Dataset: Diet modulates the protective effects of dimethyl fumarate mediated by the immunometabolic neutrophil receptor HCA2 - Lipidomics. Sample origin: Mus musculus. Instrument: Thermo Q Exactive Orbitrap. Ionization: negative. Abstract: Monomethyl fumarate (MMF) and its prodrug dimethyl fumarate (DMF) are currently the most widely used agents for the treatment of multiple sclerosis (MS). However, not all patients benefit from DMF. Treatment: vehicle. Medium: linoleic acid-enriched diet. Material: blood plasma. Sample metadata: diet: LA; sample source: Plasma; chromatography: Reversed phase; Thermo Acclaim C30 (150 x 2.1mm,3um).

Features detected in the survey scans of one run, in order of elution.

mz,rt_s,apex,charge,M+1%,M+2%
1093.548,731,3.6e5,-,-,-
772.634,731,1.9e5,1,57,-
928.534,731,1.8e5,-,-,-
926.570,731,1.7e5,1,91,-
756.593,731,1.6e5,1,54,-
1702.196,731,1.4e5,-,-,-
1769.172,731,1.3e5,1,90,-
996.521,731,1.2e5,-,-,-
994.554,731,1.1e5,1,80,-
1837.159,731,1.0e5,-,-,-
940.552,731,9.0e4,-,-,-
1210.565,731,8.8e4,-,-,-
1170.527,731,8.3e4,-,-,-
1675.169,731,7.3e4,-,-,-
746.571,731,6.9e4,-,-,-
844.550,734,6.4e5,1,46,-
836.545,734,3.7e5,1,52,-
768.520,734,3.3e5,1,44,-
912.539,734,3.1e5,-,-,-
1102.541,734,1.4e5,1,54,-
730.542,734,1.2e5,-,-,-
866.630,737,6.5e5,1,59,-
738.510,737,6.1e5,1,45,-
956.678,737,4.6e5,1,61,-
1048.573,737,3.2e5,-,-,-
786.565,737,2.3e5,-,-,-
378.154,737,7.2e4,-,-,-
726.547,740,8.7e5,1,48,-
980.584,740,7.3e5,1,54,-
908.602,740,4.8e5,-,-,-
1018.602,740,4.3e5,-,-,-
834.570,740,4.1e5,-,-,-
950.613,743,9.4e5,1,56,-
780.593,743,6.0e5,1,49,-
822.605,743,5.6e5,1,61,-
1724.203,743,5.4e5,1,101,-
1522.900,743,5.4e5,1,68,-
1652.225,743,5.3e5,1,84,58
873.597,743,4.7e5,1,52,-
2281.497,743,3.8e5,-,-,-
982.689,743,3.3e5,1,73,-
1792.191,743,3.1e5,1,135,66
1762.222,743,3.1e5,1,103,59
1683.242,743,3.0e5,-,-,-
810.568,743,2.8e5,1,68,-
1043.545,743,1.7e5,-,-,-
1721.213,743,1.6e5,-,-,-
1887.194,746,9.7e5,1,108,-
1609.550,746,9.5e5,-,-,-
1694.233,746,9.4e5,1,94,61
2479.812,746,8.8e5,1,155,-
846.579,746,8.3e5,1,51,53
1515.382,746,7.5e5,1,37,-
1562.152,746,7.4e5,1,85,-
818.532,746,7.1e5,1,45,-
2547.793,746,6.1e5,1,126,105
2360.477,746,5.4e5,1,168,108
1643.044,746,5.2e5,-,-,-
343.995,746,4.6e5,-,-,-
764.526,746,3.9e5,-,-,-
1570.551,746,3.3e5,-,-,-
2699.781,746,3.1e5,-,-,-
1955.185,746,2.9e5,1,85,-
2615.789,746,2.5e5,1,142,-
1571.047,746,2.1e5,-,-,-
797.534,746,1.9e5,-,-,-
2537.794,746,1.6e5,-,-,-
2456.812,746,1.2e5,-,-,-
986.567,746,1.2e5,-,-,-
1751.221,746,1.1e5,-,-,-
1002.539,751,7.5e5,1,66,-
938.612,751,5.4e5,1,59,-
1872.173,751,4.7e5,1,127,75
810.604,751,3.7e5,1,49,-
1070.528,751,3.1e5,1,75,-
877.582,751,2.7e5,-,-,-
1727.202,751,2.6e5,1,58,-
1616.863,751,2.6e5,1,86,38
1016.552,751,2.3e5,-,-,-
2684.768,751,2.2e5,1,76,-
1563.053,751,1.9e5,2,128,-
2430.467,751,1.8e5,-,-,-
1709.240,755,3.0e5,-,-,-
1940.165,755,2.3e5,1,102,-
1138.521,755,1.6e5,-,-,-
995.600,755,1.2e5,-,-,-
1916.174,755,1.2e5,-,-,-
702.546,758,5.6e5,1,37,-
1618.191,758,4.4e5,1,98,-
1687.188,758,2.9e5,-,-,-
743.607,761,9.4e5,1,46,-
1277.809,761,8.4e5,1,89,-
1712.202,761,7.3e5,1,98,-
2268.483,761,4.2e5,-,-,-
1780.189,761,3.4e5,1,103,86
728.560,761,3.3e5,-,-,-
1849.180,761,2.9e5,-,-,-
1537.546,764,9.8e5,2,147,-
1143.744,764,9.1e5,2,124,-
1617.255,764,9.0e5,-,-,-
1572.038,764,6.0e5,-,-,-
1591.237,764,5.8e5,1,96,-
1662.186,764,5.8e5,-,-,-
2381.797,764,5.1e5,1,124,110
2450.797,764,3.7e5,-,-,-
2502.823,764,3.5e5,1,88,-
1632.220,764,2.3e5,1,68,-
1932.349,768,7.5e5,2,124,-
1931.851,768,6.9e5,1,135,-
1019.539,768,2.0e5,-,-,-
773.533,772,1.0e6,1,48,-
1634.230,772,8.0e5,1,103,64
894.619,772,5.5e5,1,49,-
267.653,772,5.5e5,-,-,-
267.764,772,4.3e5,-,-,-
756.556,772,3.8e5,-,-,-
267.541,772,3.8e5,-,-,-
794.570,772,3.6e5,-,-,-
962.569,772,3.5e5,-,-,-
1702.216,772,3.2e5,1,90,-
2422.827,772,3.2e5,1,57,61
281.248,772,2.9e5,-,-,-
1660.238,772,2.8e5,-,-,-
1637.204,772,2.5e5,1,115,75
405.306,772,2.2e5,-,-,-
840.573,772,1.6e5,-,-,-
267.644,772,1.6e5,-,-,-
2397.785,772,1.4e5,1,169,-
275.317,772,1.0e5,-,-,-
2430.865,774,9.0e5,1,160,-
849.595,774,7.0e5,1,59,-
978.541,774,6.3e5,1,52,38
1540.170,774,5.6e5,1,94,-
1610.186,774,5.6e5,1,97,75
1556.165,774,5.4e5,1,78,-
1664.238,774,3.7e5,1,112,-
1766.151,774,3.2e5,-,-,-
874.622,774,2.9e5,1,61,-
1750.173,774,2.1e5,-,-,-
701.510,774,2.0e5,-,-,-
1131.602,774,1.8e5,1,91,-
1768.147,774,1.8e5,-,-,-
800.611,774,1.6e5,-,-,-
914.613,778,6.5e5,1,58,-
971.665,778,6.4e5,1,76,-
1251.789,778,3.7e5,-,-,-
2498.843,778,3.5e5,1,138,-
992.547,778,2.5e5,-,-,-
869.673,778,1.8e5,-,-,-
832.975,778,1.6e5,-,-,-
2490.806,778,1.4e5,-,-,-
1047.527,778,1.4e5,-,-,-
2543.786,781,8.6e5,1,152,107
572.432,781,8.4e5,1,38,-
1711.254,781,7.9e5,1,122,55
1779.247,781,3.6e5,1,90,53
2566.834,781,2.3e5,1,133,-
836.582,781,2.0e5,1,79,-
1771.209,781,1.5e5,-,-,-
2493.802,781,1.3e5,-,-,-
946.588,781,9.8e4,-,-,-
908.639,784,5.4e5,1,52,-
2611.767,784,4.8e5,1,134,105
991.635,784,3.4e5,-,-,-
2680.759,784,3.4e5,1,89,54
890.568,784,3.3e5,-,-,-
810.566,784,2.8e5,-,-,-
1705.192,784,2.4e5,1,55,-
2635.819,784,1.9e5,-,-,-
1678.171,784,1.9e5,1,110,100
1835.137,784,1.8e5,-,-,-
944.619,784,1.7e5,-,-,-
2569.827,784,1.7e5,1,138,91
1848.239,784,1.6e5,-,-,-
2748.743,784,1.5e5,1,99,-
2705.789,784,1.1e5,-,-,-
851.604,784,6.7e4,-,-,-
1104.559,787,9.4e5,1,52,17
1892.161,787,5.9e5,1,98,55
1172.546,787,4.7e5,1,55,18
1960.151,787,2.7e5,1,115,62
982.598,787,2.5e5,-,-,-
958.556,787,2.2e5,-,-,-
1050.586,787,2.2e5,-,-,-
2029.139,787,1.7e5,-,-,-
1773.174,787,1.7e5,-,-,-
1026.544,787,1.6e5,1,59,-
2637.789,787,1.6e5,1,105,72
1030.555,787,1.4e5,-,-,-
1059.624,787,1.2e5,-,-,-
960.557,787,1.2e5,-,-,-
2707.774,787,1.2e5,-,-,-
1012.611,787,1.1e5,-,-,-
1800.208,787,1.1e5,-,-,-
1098.541,787,1.1e5,-,-,-
1728.234,787,7.2e4,-,-,-
1714.218,791,8.5e5,1,98,49
1850.192,791,3.7e5,1,102,61
870.669,791,3.2e5,-,-,-
1211.802,791,3.0e5,1,56,-
860.585,791,2.9e5,1,56,-
1240.534,791,2.4e5,-,-,-
718.541,791,2.2e5,-,-,-
1615.255,791,2.0e5,-,-,-
828.579,791,1.9e5,1,53,-
709.554,791,1.8e5,-,-,-
917.585,791,1.7e5,1,73,-
985.575,791,1.5e5,1,66,-
984.567,791,1.3e5,-,-,-
405.190,791,1.2e5,-,-,-
1080.599,791,1.0e5,-,-,-
1682.247,791,9.9e4,1,134,-
1308.522,791,9.8e4,-,-,-
1909.158,791,7.7e4,-,-,-
1127.614,791,6.8e4,-,-,-
866.629,794,6.2e5,1,54,-
1782.205,794,6.1e5,1,94,53
1672.247,794,4.4e5,1,88,48
1740.233,794,3.6e5,1,98,46
950.613,794,3.0e5,1,56,-
1808.222,794,2.3e5,1,102,52
1918.180,794,2.2e5,1,106,67
1685.245,794,2.0e5,1,60,-
1618.265,794,1.8e5,-,-,-
796.550,794,1.7e5,-,-,-
1876.209,794,1.5e5,1,93,55
1671.230,794,1.5e5,-,-,-
873.639,794,1.5e5,-,-,-
1986.168,794,1.4e5,1,125,72
1753.232,794,1.3e5,-,-,-
916.583,794,1.3e5,-,-,-
1053.561,794,1.2e5,1,79,-
1018.605,794,1.2e5,1,50,-
1548.876,794,1.1e5,1,91,-
2055.160,794,1.0e5,-,-,-
896.639,794,9.9e4,-,-,-
903.655,794,9.5e4,-,-,-
938.611,794,9.3e4,-,-,-
1739.220,794,8.8e4,-,-,-
362.167,794,8.5e4,-,-,-
992.587,794,8.1e4,-,-,-
2123.149,794,6.0e4,-,-,-
769.625,797,7.4e5,1,52,13
897.634,797,7.1e5,1,49,-
965.622,797,2.9e5,1,51,-
868.612,797,2.5e5,-,-,-
1004.555,797,2.2e5,1,48,-
848.596,797,2.1e5,-,-,-
940.628,797,1.7e5,1,49,-
844.551,797,1.6e5,1,63,-
1073.548,797,1.2e5,-,-,-
1944.198,797,1.0e5,-,-,-
1008.617,797,9.9e4,-,-,-
818.623,797,8.6e4,-,-,-
1011.590,797,7.0e4,-,-,-
777.474,800,9.9e5,-,-,-
767.445,800,8.3e5,1,46,-
438.099,800,3.0e5,1,24,-
790.600,800,2.8e5,1,53,34
759.414,800,2.1e5,-,-,-
1033.609,800,1.5e5,1,50,-
465.788,800,1.4e5,-,-,-
880.608,800,1.1e5,-,-,-
1533.169,800,9.0e4,-,-,-
1101.596,800,8.7e4,-,-,-
1559.186,800,8.2e4,-,-,-
782.609,800,8.0e4,-,-,-
553.805,800,5.9e4,-,-,-
1124.559,800,5.3e4,-,-,-
812.546,803,7.7e5,1,44,-
752.563,803,7.3e5,1,55,-
842.631,803,7.2e5,1,54,-
891.601,803,4.6e5,1,49,20
880.533,803,2.8e5,1,56,-
948.521,803,2.2e5,1,56,-
1016.509,803,1.4e5,-,-,-
881.680,803,1.2e5,-,-,-
865.584,803,1.2e5,1,78,-
820.552,803,1.1e5,-,-,-
1309.525,803,8.2e4,-,-,-
910.617,803,7.7e4,-,-,-
786.649,803,7.1e4,-,-,-
868.647,806,4.0e5,-,-,-
483.798,806,3.7e5,-,-,-
1456.893,806,3.7e5,1,84,41
469.782,806,3.6e5,-,-,-
366.870,806,2.9e5,-,-,-
352.854,806,2.9e5,-,-,-
838.600,806,1.9e5,1,61,-
428.070,806,1.7e5,-,-,-
714.459,806,6.6e4,-,-,-
714.548,806,4.9e4,-,-,-
869.651,809,4.2e5,1,34,-
1381.862,809,2.8e5,1,82,32
896.687,809,1.8e5,1,64,-
820.612,809,1.5e5,-,-,-
722.516,809,1.3e5,-,-,-
1449.850,809,9.1e4,1,91,-
1376.510,809,7.2e4,-,-,-
940.684,809,7.2e4,-,-,-
1562.896,809,7.1e4,1,97,-
936.640,809,5.3e4,-,-,-
906.584,809,5.1e4,-,-,-
1494.909,812,4.9e5,1,81,43
920.648,812,3.1e5,1,63,-
812.585,812,2.3e5,1,45,-
529.465,812,1.5e5,1,38,-
988.636,812,9.0e4,-,-,-
894.665,812,8.0e4,-,-,-
916.654,812,5.1e4,-,-,-
525.433,812,4.6e4,-,-,-
786.569,815,4.7e5,1,45,-
1072.544,815,1.6e5,-,-,-
1140.531,815,1.6e5,-,-,-
612.560,815,1.2e5,-,-,-
686.427,815,1.2e5,-,-,-
658.396,815,1.1e5,1,45,-
1208.520,815,8.7e4,1,84,-
676.399,815,8.5e4,-,-,-
566.554,815,7.7e4,-,-,-
1276.506,815,7.2e4,-,-,-
854.555,815,7.0e4,-,-,-
394.892,815,6.0e4,-,-,-
1344.494,815,4.7e4,-,-,-
626.550,818,1.3e5,-,-,-
841.620,818,4.7e4,-,-,-
1062.589,820,9.0e5,1,55,19
609.560,820,5.5e5,1,38,-
1198.565,820,4.1e5,1,58,20
862.600,820,3.2e5,1,56,14
1266.550,820,2.9e5,1,59,23
1034.740,820,2.7e5,1,64,-
563.554,820,1.9e5,1,47,-
1334.539,820,1.7e5,1,69,28
1052.557,820,1.2e5,-,-,-
1076.605,820,1.1e5,1,56,-
988.734,820,1.1e5,1,67,-
599.531,820,8.6e4,-,-,-
1079.578,820,8.5e4,-,-,-
1470.514,820,8.3e4,-,-,-
1212.582,820,7.7e4,-,-,-
1102.726,820,6.9e4,-,-,-
930.588,820,5.3e4,-,-,-
2014.195,820,5.1e4,-,-,-
1324.509,820,4.5e4,-,-,-
1038.629,820,4.4e4,-,-,-
858.739,820,4.0e4,-,-,-
1130.577,823,6.0e5,1,58,21
794.574,823,2.4e5,1,50,-
800.611,823,1.1e5,-,-,-
1402.524,823,1.1e5,1,70,-
1144.592,823,9.5e4,1,55,-
1006.604,823,9.0e4,1,62,-
1120.544,823,8.6e4,1,92,81
805.646,823,8.5e4,-,-,-
1188.532,823,7.7e4,1,83,55
1147.565,823,7.6e4,1,55,-
1256.518,823,6.4e4,1,79,-
1348.556,823,5.9e4,-,-,-
1280.568,823,5.8e4,1,70,-
1009.621,823,5.5e4,-,-,-
1074.593,823,5.1e4,-,-,-
1538.502,823,5.0e4,-,-,-
1215.555,823,5.0e4,1,82,-
1254.554,823,4.9e4,-,-,-
1192.544,823,4.7e4,1,82,-
1187.567,823,4.5e4,-,-,-
602.915,823,4.0e4,-,-,-
870.626,825,9.9e5,1,57,-
875.689,825,8.8e5,1,52,18
890.632,825,2.3e5,1,56,-
938.614,825,1.7e5,1,55,-
943.676,825,1.7e5,1,59,-
1011.665,825,9.0e4,-,-,-
1355.844,825,8.9e4,1,92,-
815.667,825,7.9e4,-,-,-
810.605,825,7.5e4,-,-,-
1657.288,825,7.4e4,-,-,-
1079.650,825,5.7e4,-,-,-
783.641,828,1.0e6,1,49,14
979.639,828,6.7e5,1,57,17
836.585,828,4.8e5,1,60,-
1047.627,828,4.5e5,1,55,19
1115.614,828,3.2e5,1,43,17
636.596,828,2.7e5,1,34,-
894.629,828,2.1e5,1,60,-
1646.976,828,2.0e5,1,76,33
1183.602,828,1.9e5,1,56,-
688.591,828,1.8e5,-,-,-
642.585,828,1.7e5,-,-,-
1510.902,828,1.3e5,1,82,-
1251.589,828,1.1e5,1,69,-
904.573,828,8.5e4,-,-,-
1319.578,828,8.2e4,1,52,-
1794.268,828,7.3e4,-,-,-
762.568,828,7.3e4,-,-,-
1726.282,828,6.3e4,-,-,-
1129.629,828,5.4e4,-,-,-
1197.618,828,4.4e4,-,-,-
1300.739,828,3.9e4,-,-,-
